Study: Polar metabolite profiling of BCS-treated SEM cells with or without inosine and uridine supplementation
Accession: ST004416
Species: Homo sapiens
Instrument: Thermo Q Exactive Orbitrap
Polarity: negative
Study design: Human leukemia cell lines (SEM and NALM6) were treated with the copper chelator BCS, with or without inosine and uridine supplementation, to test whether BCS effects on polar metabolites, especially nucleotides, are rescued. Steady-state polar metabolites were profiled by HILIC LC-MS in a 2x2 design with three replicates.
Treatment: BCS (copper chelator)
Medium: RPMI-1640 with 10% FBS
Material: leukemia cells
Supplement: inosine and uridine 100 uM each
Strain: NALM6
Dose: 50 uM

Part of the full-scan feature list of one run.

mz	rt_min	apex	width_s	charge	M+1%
416.943	11.05	2.3e5	14	-	-
235.027	11.05	2.1e5	19	-	-
175.034	11.05	2.0e5	26	-	-
201.022	11.05	1.6e5	15	-	-
175.019	11.05	1.6e5	22	-	-
160.031	11.05	1.5e5	14	-	-
262.025	11.05	1.3e5	13	-	-
149.956	11.05	1.2e5	14	-	-
589.079	11.05	1.0e5	15	-	-
244.015	11.05	8.2e4	11	-	-
292.067	11.05	7.1e4	19	-	-
290.020	11.05	6.1e4	12	-	-
133.016	11.07	1.4e6	9	1	6
204.980	11.07	4.1e5	11	-	-
128.969	11.07	4.0e5	16	-	-
323.006	11.07	2.6e5	14	-	-
299.916	11.07	2.5e5	14	-	-
400.984	11.07	2.1e5	15	-	-
260.009	11.07	1.9e5	15	-	-
132.000	11.07	1.7e5	11	-	-
226.933	11.07	1.7e5	9	-	-
200.954	11.07	1.5e5	7	-	-
321.008	11.07	1.4e5	14	-	-
418.959	11.07	1.3e5	14	-	-
203.984	11.07	1.0e5	7	-	-
611.147	11.07	1.0e5	11	-	-
251.077	11.07	9.8e4	14	-	-
150.953	11.07	8.8e4	12	-	-
328.980	11.07	8.4e4	22	-	-
325.022	11.07	8.4e4	9	-	-
234.903	11.07	7.4e4	8	-	-
304.012	11.07	7.2e4	19	-	-
349.042	11.07	6.0e4	7	-	-
78.959	11.09	2.8e5	32	-	-
376.894	11.09	2.2e5	15	-	-
290.948	11.09	2.1e5	13	-	-
364.052	11.09	2.1e5	16	-	-
617.154	11.09	2.0e5	12	-	-
300.914	11.09	1.8e5	13	-	-
282.957	11.09	1.6e5	12	-	-
263.004	11.09	1.4e5	16	-	-
278.015	11.09	1.3e5	20	-	-
617.955	11.09	1.2e5	11	-	-
114.986	11.09	1.2e5	15	-	-
144.947	11.09	7.8e4	6	-	-
229.036	11.09	6.4e4	7	-	-
132.996	11.11	5.8e5	12	-	-
588.075	11.11	5.1e5	16	-	-
110.971	11.11	4.8e5	15	-	-
221.939	11.11	3.9e5	14	-	-
200.966	11.11	3.5e5	14	-	-
186.966	11.11	2.3e5	18	-	-
154.948	11.11	1.4e5	13	-	-
319.994	11.11	7.4e4	11	-	-
289.001	11.13	1.4e6	18	-	-
301.020	11.13	8.9e5	15	1	16
272.009	11.13	5.4e5	15	-	-
166.976	11.13	5.1e5	15	-	-
201.041	11.13	4.6e5	16	-	-
291.016	11.13	3.6e5	11	-	-
245.030	11.13	3.2e5	21	-	-
215.057	11.13	2.9e5	18	-	-
391.051	11.13	2.8e5	29	-	-
175.018	11.13	2.1e5	26	-	-
320.991	11.13	1.6e5	14	-	-
202.942	11.13	1.4e5	13	-	-
374.997	11.13	9.5e4	18	-	-
143.036	11.13	7.8e4	13	-	-
210.973	11.15	1.1e6	15	-	-
76.970	11.15	3.7e5	7	-	-
155.036	11.15	1.5e5	20	-	-
197.978	11.15	1.2e5	15	-	-
269.943	11.15	1.0e5	19	-	-
368.994	11.15	8.6e4	13	-	-
189.022	11.15	8.4e4	18	-	-
288.950	11.17	8.2e5	18	-	-
246.062	11.17	6.4e5	12	-	-
439.054	11.17	4.1e5	15	1	18
203.021	11.17	4.1e5	14	-	-
281.015	11.17	4.1e5	24	-	-
288.004	11.17	3.2e5	20	-	-
209.977	11.17	3.2e5	14	-	-
287.953	11.17	2.5e5	11	-	-
510.956	11.17	1.8e5	15	-	-
425.094	11.17	1.3e5	12	-	-
441.033	11.17	1.1e5	36	-	-
143.109	11.17	1.1e5	86	-	-
289.949	11.17	9.6e4	14	-	-
400.949	11.17	9.0e4	26	-	-
538.085	11.17	7.7e4	9	-	-
171.104	11.17	7.2e4	19	-	-
230.996	11.17	7.1e4	11	-	-
270.939	11.19	3.4e5	18	-	-
228.052	11.19	2.4e5	13	-	-
276.072	11.19	2.2e5	12	-	-
380.544	11.19	1.4e5	13	-	-
187.026	11.19	1.1e5	32	-	-
762.098	11.19	9.3e4	16	-	-
348.917	11.19	9.1e4	14	-	-
294.179	11.19	7.1e4	35	-	-
303.036	11.21	2.7e5	18	-	-
366.927	11.21	1.2e5	18	-	-
208.938	11.21	1.1e5	11	-	-
438.057	11.21	1.1e5	21	-	-
320.062	11.21	6.6e4	8	-	-
235.010	11.23	1.8e5	21	-	-
185.010	11.23	1.7e5	22	-	-
247.057	11.23	1.7e5	11	-	-
384.989	11.23	1.2e5	20	-	-
250.973	11.23	9.8e4	46	-	-
307.030	11.23	9.8e4	22	-	-
189.005	11.23	7.2e4	8	-	-
479.085	11.23	5.0e4	8	-	-
241.036	11.23	4.7e4	5	-	-
99.009	11.25	8.5e5	19	-	-
261.073	11.25	2.7e5	12	-	-
439.018	11.25	1.6e5	16	-	-
410.960	11.25	9.5e4	76	-	-
338.005	11.25	8.5e4	28	-	-
440.085	11.25	8.0e4	9	-	-
156.031	11.25	7.1e4	44	-	-
363.056	11.25	5.5e4	11	-	-
275.018	11.27	2.9e5	13	-	-
929.303	11.27	8.3e4	18	-	-
431.027	11.27	6.6e4	8	-	-
390.049	11.27	5.4e4	11	-	-
408.047	11.29	1.5e6	28	-	-
216.910	11.29	3.1e5	12	-	-
231.051	11.29	7.5e4	16	-	-
164.036	11.29	6.0e4	15	-	-
157.088	11.29	5.9e4	15	-	-
349.022	11.29	5.4e4	7	-	-
304.982	11.31	1.5e6	18	1	8
217.036	11.31	6.1e5	18	1	13
493.935	11.31	1.4e5	11	-	-
509.059	11.31	1.2e5	18	-	-
115.041	11.31	8.5e4	42	-	-
272.041	11.33	7.7e5	13	1	14
293.051	11.33	6.3e5	22	1	13
138.972	11.33	3.9e5	14	-	-
98.967	11.33	1.7e5	7	-	-
494.927	11.33	1.4e5	34	-	-
118.006	11.33	9.0e4	9	-	-
237.125	11.33	7.2e4	26	-	-
510.078	11.33	6.6e4	16	-	-
186.005	11.35	1.3e6	19	1	7
142.016	11.35	5.2e5	20	-	-
513.090	11.35	4.8e5	22	1	19
302.966	11.35	3.4e5	14	-	-
118.943	11.35	2.6e5	18	-	-
98.956	11.35	2.4e5	31	-	-
174.938	11.35	1.6e5	8	-	-
196.924	11.35	1.2e5	16	-	-
602.910	11.35	1.1e5	7	-	-
233.155	11.35	7.2e4	29	-	-
320.977	11.35	6.9e4	20	-	-
223.010	11.35	6.3e4	13	-	-
237.026	11.35	6.3e4	8	-	-
194.928	11.37	1.5e6	20	-	-
288.987	11.37	2.7e5	26	-	-
231.015	11.37	2.0e5	22	-	-
391.020	11.37	1.9e5	15	-	-
512.094	11.37	1.3e5	22	-	-
365.054	11.37	1.2e5	42	-	-
362.084	11.37	1.1e5	15	-	-
350.042	11.37	1.0e5	18	-	-
198.955	11.37	9.8e4	46	-	-
193.009	11.37	8.6e4	35	-	-
435.008	11.37	8.0e4	20	-	-
465.069	11.37	7.6e4	38	-	-
322.078	11.37	6.8e4	11	-	-
108.005	11.39	1.5e5	26	-	-
372.971	11.39	1.4e5	16	-	-
594.926	11.39	1.4e5	11	-	-
306.998	11.39	1.2e5	41	-	-
493.064	11.39	1.2e5	38	-	-
270.992	11.39	1.0e5	37	-	-
567.066	11.39	8.3e4	31	-	-
144.032	11.39	7.6e4	21	-	-
352.041	11.39	5.8e4	9	-	-
85.004	11.39	5.6e4	13	-	-
390.036	11.40	1.0e6	31	-	-
87.009	11.40	8.6e5	24	-	-
170.995	11.40	1.4e5	18	-	-
115.078	11.40	7.9e4	26	-	-
197.913	11.40	7.8e4	19	-	-
405.012	11.40	7.1e4	9	-	-
130.016	11.40	4.5e4	8	-	-
365.036	11.42	1.3e6	16	1	14
402.995	11.42	9.8e5	16	1	15
463.003	11.42	9.1e5	16	1	12
442.017	11.42	8.8e5	16	-	-
294.993	11.42	4.5e5	15	-	-
212.990	11.42	2.2e5	18	-	-
493.947	11.42	2.0e5	8	-	-
526.912	11.42	1.4e5	19	-	-
602.899	11.42	1.3e5	9	-	-
293.997	11.42	1.3e5	18	-	-
137.037	11.42	1.1e5	24	-	-
528.960	11.42	8.5e4	11	-	-
